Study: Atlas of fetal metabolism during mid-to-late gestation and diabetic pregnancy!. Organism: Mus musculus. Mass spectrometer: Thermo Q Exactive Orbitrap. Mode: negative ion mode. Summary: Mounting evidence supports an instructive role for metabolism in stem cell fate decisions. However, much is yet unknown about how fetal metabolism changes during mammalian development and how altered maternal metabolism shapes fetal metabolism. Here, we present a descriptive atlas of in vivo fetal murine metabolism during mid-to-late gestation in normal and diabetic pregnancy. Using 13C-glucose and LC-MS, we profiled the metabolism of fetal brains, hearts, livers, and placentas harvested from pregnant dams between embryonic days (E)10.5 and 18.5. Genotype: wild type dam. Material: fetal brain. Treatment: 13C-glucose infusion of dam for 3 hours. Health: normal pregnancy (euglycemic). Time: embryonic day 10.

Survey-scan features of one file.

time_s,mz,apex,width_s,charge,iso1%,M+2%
180,255.088,2.6e4,42,-,-,-
180,153.980,2.4e4,42,-,-,-
180,281.089,2.1e4,32,-,-,-
180,243.134,1.4e4,61,-,-,-
180,153.031,1.4e4,26,-,-,-
183,227.066,2.3e5,32,1,26,14
183,445.077,6.9e4,29,1,31,34
183,290.062,6.7e4,32,1,29,-
183,113.025,6.2e4,42,-,-,-
183,230.076,3.2e4,32,-,-,-
183,88.047,3.0e4,45,-,-,-
183,113.034,2.9e4,48,-,-,-
183,292.140,2.8e4,54,-,-,-
183,182.979,2.8e4,68,-,-,-
183,249.049,2.6e4,26,-,-,-
183,438.154,2.0e4,22,-,-,-
183,465.198,1.7e4,19,-,-,-
183,228.931,1.4e4,35,-,-,-
183,137.985,1.3e4,68,-,-,-
186,133.990,2.7e5,29,-,-,-
186,158.045,3.3e4,48,-,-,-
186,197.962,2.6e4,26,-,-,-
186,201.087,1.7e4,45,-,-,-
186,151.015,1.7e4,58,-,-,-
186,213.011,1.6e4,35,-,-,-
186,231.080,1.4e4,13,-,-,-
186,74.992,9.9e3,26,-,-,-
189,230.139,2.9e4,48,-,-,-
189,220.146,2.1e4,249,-,-,-
189,138.986,1.9e4,90,-,-,-
189,136.998,1.7e4,16,-,-,-
192,204.065,1.5e5,35,1,12,-
192,138.018,1.0e5,52,-,-,-
192,390.968,4.2e4,45,-,-,-
192,186.149,2.8e4,51,-,-,-
192,168.065,2.3e4,51,-,-,-
192,162.022,1.8e4,35,-,-,-
192,320.895,1.6e4,71,-,-,-
192,138.940,1.5e4,68,-,-,-
192,449.187,1.3e4,19,-,-,-
196,207.065,3.8e4,32,-,-,-
196,177.076,3.5e4,83,-,-,-
196,182.946,2.7e4,81,-,-,-
196,114.029,2.3e4,42,-,-,-
196,162.067,1.5e4,55,-,-,-
196,222.076,1.0e4,26,-,-,-
199,446.177,8.5e4,32,1,34,18
199,223.075,4.1e4,39,-,-,-
199,252.087,3.8e4,48,-,-,-
199,136.990,3.7e4,35,-,-,-
199,154.013,3.4e4,35,-,-,-
199,184.951,2.5e4,74,-,-,-
199,140.977,2.3e4,129,-,-,-
199,392.965,1.8e4,35,-,-,-
202,194.905,4.3e4,13,-,-,-
202,249.149,1.9e4,233,-,-,-
202,269.079,1.5e4,71,-,-,-
202,111.031,1.5e4,23,-,-,-
202,124.039,1.1e4,16,-,-,-
205,179.034,1.3e5,36,-,-,-
205,142.997,1.1e5,13,-,-,-
205,436.113,9.6e4,35,1,17,29
205,218.189,4.8e4,49,-,-,-
205,298.913,4.3e4,123,-,-,-
205,266.089,3.1e4,39,-,-,-
205,182.045,2.8e4,42,-,-,-
205,139.002,1.5e4,13,-,-,-
205,139.013,1.5e4,33,-,-,-
205,491.989,1.1e4,39,-,-,-
209,281.098,1.3e5,58,1,9,-
209,259.014,8.3e4,52,-,-,-
209,212.001,8.3e4,23,-,-,-
209,146.081,3.2e4,52,-,-,-
209,186.039,3.0e4,39,-,-,-
209,220.935,3.0e4,126,-,-,-
209,704.392,3.0e4,39,-,-,-
209,215.066,1.9e4,74,-,-,-
209,107.049,1.8e4,33,-,-,-
209,239.016,1.6e4,26,-,-,-
209,470.044,1.5e4,13,-,-,-
209,288.057,1.4e4,26,-,-,-
209,392.031,1.2e4,55,-,-,-
209,297.916,1.2e4,55,-,-,-
209,207.086,1.0e4,13,-,-,-
212,90.017,2.5e5,36,-,-,-
212,240.084,1.9e5,46,1,10,-
212,392.068,1.7e5,49,1,16,-
212,322.076,9.0e4,52,-,-,-
212,429.190,7.0e4,49,1,23,-
212,163.070,5.6e4,42,-,-,-
212,218.137,4.9e4,39,-,-,-
212,218.114,3.8e4,46,-,-,-
212,456.234,3.1e4,52,-,-,-
212,200.002,2.8e4,36,-,-,-
212,132.011,2.8e4,36,-,-,-
212,451.172,2.7e4,49,-,-,-
212,256.093,2.5e4,29,-,-,-
212,197.957,2.2e4,152,-,-,-
212,445.199,2.2e4,23,-,-,-
212,153.018,2.1e4,26,-,-,-
